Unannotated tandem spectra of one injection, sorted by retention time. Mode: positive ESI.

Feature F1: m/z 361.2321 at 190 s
HIGH (above 33% of base peak): 166.122	184.133 | MID (8-33%): 81.032	86.095	97.050	116.071	120.079	128.070	129.103	141.077	183.113	185.135	187.110	198.094	200.127	201.126	202.145	213.124	217.131	229.116	305.154	325.212

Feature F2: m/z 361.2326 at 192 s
HIGH (above 33% of base peak): 166.122	184.133 | MID (8-33%): 70.066	81.033	84.045	84.080	86.098	110.070	116.069	120.080	129.100	130.086	132.100	167.126	183.108	185.134	197.127	202.142	204.125	213.122	305.158	325.210

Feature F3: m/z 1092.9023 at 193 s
HIGH (above 33% of base peak): 162.075	170.081	188.091	260.077	330.117 | MID (8-33%): 126.054	138.054	144.064	168.066	186.076	200.055	308.132	331.120	334.150	370.112	388.121	406.131	589.188	590.184	896.309	1083.401 | LOW (below 8%): 371.116

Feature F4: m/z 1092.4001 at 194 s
HIGH (above 33% of base peak): 162.075	170.080	188.091	260.075	330.118 | MID (8-33%): 96.044	126.054	138.055	144.062	168.064	171.082	186.075	200.055	278.089	308.132	331.121	348.133	370.113	388.124	406.130	589.181	1083.393

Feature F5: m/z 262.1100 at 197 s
HIGH (above 33% of base peak): 95.084 | MID (8-33%): 67.054	84.081	93.069	96.088	99.026	103.052	109.064	116.069	120.081	123.078	124.082	127.056	141.090 | LOW (below 8%): 69.069	86.989	136.076	169.082	173.124	179.112	183.026	215.118

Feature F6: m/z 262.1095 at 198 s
HIGH (above 33% of base peak): 95.085 | MID (8-33%): 91.052	99.026	99.043	107.052	109.064	120.080	121.084	123.080	127.056	145.029	202.121 | LOW (below 8%): 69.072	96.087	97.066	103.052	119.087	141.090	143.083	170.097	173.081	215.118

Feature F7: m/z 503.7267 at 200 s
HIGH (above 33% of base peak): 201.122	269.129	315.134 | MID (8-33%): 86.096	119.072	136.075	137.058	183.113	203.104	213.120	215.138	229.119	252.100	254.116	298.105	316.135	343.142	357.174	433.174	461.171	478.195	479.201

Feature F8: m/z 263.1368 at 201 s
HIGH (above 33% of base peak): 173.083	202.121 | MID (8-33%): 95.085	120.080	158.059	160.075	161.069	172.075	186.091	203.125 | LOW (below 8%): 117.074	122.062	130.064	137.056	144.083	146.097	159.067	172.107	174.084	200.106	201.114	219.076

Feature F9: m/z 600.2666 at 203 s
HIGH (above 33% of base peak): 213.122 | MID (8-33%): 116.070	183.075	211.069	214.126	247.072	275.069	360.157 | LOW (below 8%): 70.066	86.096	129.101	143.114	184.077	201.122	229.154	276.073	283.155	296.161	301.122	353.158	362.157	371.240

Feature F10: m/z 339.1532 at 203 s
HIGH (above 33% of base peak): 84.080	110.072	116.071	120.081	124.075	129.100	136.076	138.092	150.090	152.071	162.053	164.070	180.064	229.152	234.110 | MID (8-33%): 134.093	166.088	176.106	198.078	230.116	303.133	321.148

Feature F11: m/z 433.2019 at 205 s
HIGH (above 33% of base peak): 86.096	433.201 | MID (8-33%): 84.080	120.079	129.101	136.074	159.073	164.072	173.126	197.126	201.124	215.136	229.114 | LOW (below 8%): 70.065	130.090	132.102	138.092	157.131	160.085	175.114	198.088	203.136

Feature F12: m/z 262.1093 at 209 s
HIGH (above 33% of base peak): 95.084 | MID (8-33%): 93.070	99.025	120.080	123.079	127.056 | LOW (below 8%): 67.053	91.053	96.086	97.061	99.079	110.059	119.085	123.043	131.052	136.074	141.092	159.093	169.083	189.091	201.100	204.136

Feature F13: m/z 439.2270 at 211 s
HIGH (above 33% of base peak): 137.070	249.085	291.105	296.170	326.144	380.180	409.252	437.247	439.225 | MID (8-33%): 110.070	129.102	138.072	156.077	250.162	292.110	297.173	363.249	365.263	381.183	391.244	410.258	422.205

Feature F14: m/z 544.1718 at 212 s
HIGH (above 33% of base peak): 138.090	403.093 | MID (8-33%): 124.075	372.049	385.084	390.062	404.097	407.089 | LOW (below 8%): 86.095	129.100	139.093	156.076	168.066	215.137	308.091	330.038	340.077	344.055	391.065	405.090	408.090	541.279

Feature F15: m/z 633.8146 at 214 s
HIGH (above 33% of base peak): 187.106 | MID (8-33%): 70.064	86.095	110.069	159.075	187.070	188.110	298.177	300.154	518.219	536.236 | LOW (below 8%): 211.144	213.120	215.140	272.161	288.152	312.129	355.175	371.192	435.231	537.234	554.241

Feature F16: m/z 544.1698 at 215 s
HIGH (above 33% of base peak): 138.090	228.132	403.095	404.093 | MID (8-33%): 86.096	124.076	129.102	139.092	173.126	183.112	186.087	200.137	201.123	203.102	215.139	284.084	301.111	385.086	390.062	405.094	407.085	542.255

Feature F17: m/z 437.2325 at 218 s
HIGH (above 33% of base peak): 437.232 | MID (8-33%): 120.080 | LOW (below 8%): 70.064	84.044	84.080	110.070	116.068	124.075	128.070	129.103	136.074	141.064	156.077	160.073	169.092	175.082	180.101	186.122	265.101	267.117	283.062	420.210

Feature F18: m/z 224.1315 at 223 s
HIGH (above 33% of base peak): 110.059	124.074	125.082	166.085	204.087 | MID (8-33%): 82.064	106.065	120.079	126.087	132.077	134.094	136.075	146.084	147.088	148.074	159.088	173.108	199.120	200.130	201.134	205.093	206.108

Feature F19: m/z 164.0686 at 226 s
HIGH (above 33% of base peak): 91.053	136.074 | MID (8-33%): 77.038	93.068	95.047	137.078 | LOW (below 8%): 78.043	79.052	80.050	81.070	92.053	94.063	96.044	105.044	107.071	108.044	108.079	117.055	122.060	126.052	134.063

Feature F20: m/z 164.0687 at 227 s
HIGH (above 33% of base peak): 91.052	136.074 | MID (8-33%): 77.037	93.057	95.045	105.042	108.081	137.074 | LOW (below 8%): 78.039	79.052	80.057	81.035	92.054	94.066	122.057	123.076

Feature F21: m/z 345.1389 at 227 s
HIGH (above 33% of base peak): 86.095	185.163	204.061	345.138 | MID (8-33%): 72.080	84.080	109.063	120.079	124.073	129.100	130.063	132.101	147.085	159.088	166.082	180.100	185.068	207.046	213.156	231.074	231.166	245.183

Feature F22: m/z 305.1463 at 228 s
HIGH (above 33% of base peak): 180.100 | MID (8-33%): 120.079	121.087	124.074	138.090	181.102 | LOW (below 8%): 96.079	106.064	109.063	110.069	125.076	129.100	136.074	136.110	159.117	162.089	164.069	169.086	175.112	179.090	243.149	287.201

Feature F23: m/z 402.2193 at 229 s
HIGH (above 33% of base peak): 128.105 | MID (8-33%): 86.095	120.080	124.074	129.103	180.100	241.188 | LOW (below 8%): 84.080	116.067	123.083	129.062	130.084	144.063	144.102	147.110	169.086	195.183	213.193	247.126	258.111	259.110	289.137

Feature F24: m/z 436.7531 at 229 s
HIGH (above 33% of base peak): 129.100	173.126	180.100 | MID (8-33%): 84.080	86.095	110.070	116.069	120.079	136.076	164.070	166.086	174.130	181.098	201.120	213.124	216.132	217.134	229.118	229.152	230.154	309.139	310.151

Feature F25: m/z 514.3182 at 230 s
HIGH (above 33% of base peak): 187.106 | MID (8-33%): 86.096	129.100	180.099	187.144	188.108	197.125	215.137	221.088	310.209	338.205	356.215	384.209 | LOW (below 8%): 70.063	110.071	120.079	169.132	201.119	211.143	213.124	229.152	300.194

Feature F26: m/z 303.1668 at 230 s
HIGH (above 33% of base peak): 180.100 | MID (8-33%): 121.087	124.074	138.090	181.103 | LOW (below 8%): 96.080	97.065	106.064	109.064	110.070	110.096	111.043	120.079	122.090	123.080	125.080	134.096	136.110	137.056	162.089	166.083	248.173

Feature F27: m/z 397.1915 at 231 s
HIGH (above 33% of base peak): 124.073	180.099	202.120	203.125	204.136	275.117	334.161	336.175	362.157 | MID (8-33%): 84.080	137.057	162.090	177.125	205.138	230.116	245.008	258.112	274.128	291.129	335.168	380.168	395.196

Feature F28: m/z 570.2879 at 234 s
HIGH (above 33% of base peak): 213.121 | MID (8-33%): 116.069	214.124	217.098	245.093 | LOW (below 8%): 70.064	86.095	104.049	120.078	146.061	174.056	180.100	215.130	218.104	229.153	246.096	267.154	303.166	329.145	330.180	358.177

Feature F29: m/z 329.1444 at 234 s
HIGH (above 33% of base peak): 208.117	329.143 | MID (8-33%): 84.079	95.083	124.075	132.040	137.092	180.099	191.052	204.060	207.112 | LOW (below 8%): 110.069	112.074	120.079	123.041	123.080	126.087	130.083	132.079	138.088	157.131	164.069

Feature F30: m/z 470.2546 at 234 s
HIGH (above 33% of base peak): 86.095	101.069	180.099	183.111	197.125	229.152	242.147	243.131 | MID (8-33%): 84.043	110.069	120.078	124.073	126.089	129.100	132.100	164.067	211.103	215.138	247.112	267.154	339.166	450.317

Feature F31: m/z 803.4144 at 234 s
HIGH (above 33% of base peak): 803.414 | LOW (below 8%): 86.095	136.073	164.069	166.084	171.111	180.098	201.118	213.119	229.152	279.124	303.166	304.178	309.131	335.135	338.177	363.117	366.204	418.183	427.192	498.219	800.379

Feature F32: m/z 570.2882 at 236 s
HIGH (above 33% of base peak): 213.120 | MID (8-33%): 214.124	217.098	245.092 | LOW (below 8%): 70.064	86.095	104.051	116.068	129.101	146.060	166.086	180.100	215.130	227.081	229.152	246.093	267.153	271.110	303.166	317.144	329.148	330.180

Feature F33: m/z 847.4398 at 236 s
HIGH (above 33% of base peak): 847.440 | LOW (below 8%): 147.114	159.090	180.098	183.114	213.121	214.121	215.137	229.116	229.149	243.122	303.130	303.171	304.161	307.158	319.162	429.221	487.220	507.156	621.239	807.994	845.430

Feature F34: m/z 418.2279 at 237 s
HIGH (above 33% of base peak): 294.153 | MID (8-33%): 193.095	293.146	295.157	418.228 | LOW (below 8%): 166.084	167.091	178.084	180.100	194.099	207.110	215.115	248.148	249.155	257.125	275.136	276.142	277.149	292.186	294.201	296.157

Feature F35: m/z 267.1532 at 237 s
HIGH (above 33% of base peak): 267.153 | MID (8-33%): 180.099	249.142 | LOW (below 8%): 84.079	109.064	110.058	120.080	121.094	123.079	124.073	130.081	138.090	145.099	149.093	161.092	162.089	182.063	223.120	225.098	227.133	250.144	251.115

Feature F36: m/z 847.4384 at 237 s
HIGH (above 33% of base peak): 847.438 | MID (8-33%): 213.120	229.152 | LOW (below 8%): 164.069	180.101	182.081	214.126	230.156	243.121	301.123	303.165	307.157	319.160	320.163	329.142	431.216	507.158	527.279	528.290	542.319	620.230	845.418

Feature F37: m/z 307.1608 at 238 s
HIGH (above 33% of base peak): 136.073	138.089	164.068 | MID (8-33%): 124.074 | LOW (below 8%): 93.068	96.079	122.058	123.065	126.089	137.077	139.092	140.067	152.068	165.071	166.083	180.099	182.078

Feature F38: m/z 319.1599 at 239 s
HIGH (above 33% of base peak): 150.089	180.099	195.086 | MID (8-33%): 124.073	136.074	151.092	164.068	178.083	196.094	241.095	246.133	247.139	257.162	274.140	283.140	301.150	319.160 | LOW (below 8%): 120.079	213.099	227.115	231.111	302.145

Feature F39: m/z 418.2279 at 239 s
HIGH (above 33% of base peak): 294.153 | MID (8-33%): 293.146	295.155	418.228 | LOW (below 8%): 86.094	124.073	136.072	166.084	167.090	180.098	193.094	207.112	257.124	275.135	276.140	277.146	292.135	292.189	294.201	295.123	301.149	400.216

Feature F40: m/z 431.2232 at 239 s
HIGH (above 33% of base peak): 159.089	175.083	180.099	216.120	272.136	316.162 | MID (8-33%): 70.065	124.074	130.064	132.042	157.073	158.058	159.062	166.084	185.068	217.125	227.137	288.165	300.131	317.164	334.173	431.223

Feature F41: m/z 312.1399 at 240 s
HIGH (above 33% of base peak): 124.074	138.089 | MID (8-33%): 96.080	110.059	125.078	166.084	180.099	206.114	234.108 | LOW (below 8%): 106.063	123.079	126.090	139.091	149.058	166.118	192.098	194.114	248.125	260.125	276.120	294.129	312.140

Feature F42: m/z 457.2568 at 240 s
HIGH (above 33% of base peak): 164.068	332.094 | MID (8-33%): 136.073	180.099	228.075	257.126	314.084	333.097	334.132 | LOW (below 8%): 84.079	89.058	120.079	124.074	133.083	207.107	270.101	271.084	287.138	299.103	315.081	330.119	331.121

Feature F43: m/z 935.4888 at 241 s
HIGH (above 33% of base peak): 935.490 | LOW (below 8%): 133.085	157.084	171.108	180.097	182.079	199.092	201.109	213.119	229.150	235.113	243.117	270.098	301.149	303.166	319.163	332.096	335.150	388.151	555.249	914.512	932.533

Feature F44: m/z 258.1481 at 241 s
HIGH (above 33% of base peak): 134.082	164.092 | MID (8-33%): 72.080	84.079	86.095	87.054	110.068	110.094	120.067	128.068	133.059	141.089	155.086	180.101	193.167 | LOW (below 8%): 126.066	126.089	127.075	137.094	149.092	166.084	173.106

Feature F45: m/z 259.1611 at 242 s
HIGH (above 33% of base peak): 134.082	164.092 | MID (8-33%): 84.079	86.095	128.069	133.058	141.090	155.086 | LOW (below 8%): 72.080	87.054	110.060	116.033	120.066	126.065	129.137	144.135	149.093	165.093	166.085	180.099	193.168	213.109

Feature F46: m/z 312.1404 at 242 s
HIGH (above 33% of base peak): 124.074	180.099 | MID (8-33%): 125.079	138.089	166.084	234.110 | LOW (below 8%): 95.049	96.079	106.064	110.059	120.078	121.085	126.089	134.093	181.103	192.101	194.113	206.113	248.126	260.123	294.127	305.145

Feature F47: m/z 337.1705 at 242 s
HIGH (above 33% of base peak): 164.068 | MID (8-33%): 124.074	136.073	182.078 | LOW (below 8%): 84.080	125.077	126.088	137.058	137.077	138.060	138.088	165.071	180.099	181.102	192.097	196.095	207.111	214.105	224.089	229.130	301.149	335.189

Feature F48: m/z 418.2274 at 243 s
HIGH (above 33% of base peak): 294.153 | MID (8-33%): 193.094	293.145	295.157	418.228 | LOW (below 8%): 166.084	167.090	175.084	179.091	180.099	194.100	205.093	207.111	247.141	248.147	249.156	250.159	257.125	275.135	276.141	277.147	296.159

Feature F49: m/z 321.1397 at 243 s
HIGH (above 33% of base peak): 243.109	257.124	258.109	285.119 | MID (8-33%): 124.073	162.052	180.099	214.116	215.078	215.116	228.086	229.092	229.130	244.112	259.114	260.123	286.122 | LOW (below 8%): 200.096	212.103	230.109	240.098	242.102

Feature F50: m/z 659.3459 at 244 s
HIGH (above 33% of base peak): 157.059	180.099	213.119	226.152	228.095	229.151	246.105 | MID (8-33%): 120.079	124.073	129.099	159.073	166.084	175.069	230.159	295.163	303.133	303.166	333.135	376.220	493.281	511.278	592.339

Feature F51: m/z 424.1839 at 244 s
HIGH (above 33% of base peak): 180.099 | MID (8-33%): 124.074	181.102	303.166 | LOW (below 8%): 120.079	125.077	138.088	162.089	182.106	208.094	232.093	299.104	301.126	302.133	304.169

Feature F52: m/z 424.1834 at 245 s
HIGH (above 33% of base peak): 180.099 | MID (8-33%): 124.074	181.102	301.127	303.166 | LOW (below 8%): 120.078	121.087	125.077	138.089	162.090	164.067	166.084	167.069	179.091	182.103	208.093	299.103	302.132	304.169

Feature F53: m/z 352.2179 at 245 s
HIGH (above 33% of base peak): 175.120	334.208 | MID (8-33%): 107.059	119.059	133.074	134.094	176.124	177.136	193.130	288.202	335.211 | LOW (below 8%): 124.074	137.065	164.067	164.105	180.098	192.099	194.116	221.126	222.108	350.228	352.222

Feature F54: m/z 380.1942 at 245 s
HIGH (above 33% of base peak): 180.099 | MID (8-33%): 124.073	181.102	257.125	303.165 | LOW (below 8%): 120.079	121.084	125.078	138.089	162.090	164.068	166.083	179.092	219.143	227.145	237.112	239.112	258.128	260.123	304.169	318.201

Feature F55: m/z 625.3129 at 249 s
HIGH (above 33% of base peak): 343.160	344.167	501.238	622.019	625.312 | MID (8-33%): 345.172	428.212	500.230	502.242	539.997	623.021 | LOW (below 8%): 180.099	213.121	257.125	303.129	325.149	331.159	416.212	429.214	430.224	483.228	503.244

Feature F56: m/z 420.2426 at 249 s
HIGH (above 33% of base peak): 180.099 | MID (8-33%): 124.073	181.102	193.094	249.156	293.145	294.152	303.165 | LOW (below 8%): 125.078	138.089	162.089	166.083	179.092	194.097	205.094	220.130	233.087	247.139	275.135	295.156	304.168	418.226

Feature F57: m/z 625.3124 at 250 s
HIGH (above 33% of base peak): 343.160	344.166	501.238	622.017	625.312 | MID (8-33%): 180.099	345.172	428.210	500.231	502.241	539.997	623.022 | LOW (below 8%): 213.120	303.131	325.148	331.162	398.163	416.212	429.213	430.226	477.984	558.004

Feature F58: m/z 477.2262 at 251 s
HIGH (above 33% of base peak): 229.150	290.097	307.124 | MID (8-33%): 120.079	180.099	206.078	219.145	230.156	244.093	272.086	291.100	308.126	335.100	352.145 | LOW (below 8%): 70.064	72.080	124.073	181.101	246.107	254.077	303.165	460.178

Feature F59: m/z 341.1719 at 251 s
HIGH (above 33% of base peak): 123.042	124.073	126.089	151.072	180.099 | MID (8-33%): 84.079	120.076	125.079	134.094	137.058	137.092	138.088	162.091	164.035	164.068	165.045	166.085	209.076	315.164	323.117	333.175	339.170

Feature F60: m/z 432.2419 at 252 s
HIGH (above 33% of base peak): 193.094	263.172	308.168 | MID (8-33%): 124.073	166.083	180.098	205.093	261.155	264.176	307.160	309.172	432.240 | LOW (below 8%): 162.088	179.090	181.100	194.097	206.096	207.108	262.160	289.149	310.125	319.160

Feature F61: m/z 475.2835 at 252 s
HIGH (above 33% of base peak): 120.079	180.099	229.150 | MID (8-33%): 70.064	124.074	162.111	166.084	181.100	206.078	219.146	290.098	301.151	303.165	307.123 | LOW (below 8%): 162.087	164.068	185.163	230.155	244.093	272.090	335.103	352.145

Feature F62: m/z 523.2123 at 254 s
HIGH (above 33% of base peak): 180.098 | MID (8-33%): 124.073	181.102	303.165 | LOW (below 8%): 120.079	138.090	153.055	166.084	181.047	231.038	233.073	304.169	311.141	398.132

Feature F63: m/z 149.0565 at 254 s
HIGH (above 33% of base peak): 105.032 | MID (8-33%): 77.037	95.047	106.035	149.057 | LOW (below 8%): 78.040	81.031

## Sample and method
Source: Homo sapiens
Instrument: maXis
Preparation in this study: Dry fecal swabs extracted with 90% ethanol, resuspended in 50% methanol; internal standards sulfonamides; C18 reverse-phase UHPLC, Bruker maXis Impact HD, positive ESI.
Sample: extract: 90% ethanol, resuspended in 50% methanol; method: C18 RP-UHPLC, positive ESI, Bruker maXis Impact HD; material: feces (swab extract)
Project: feeding study
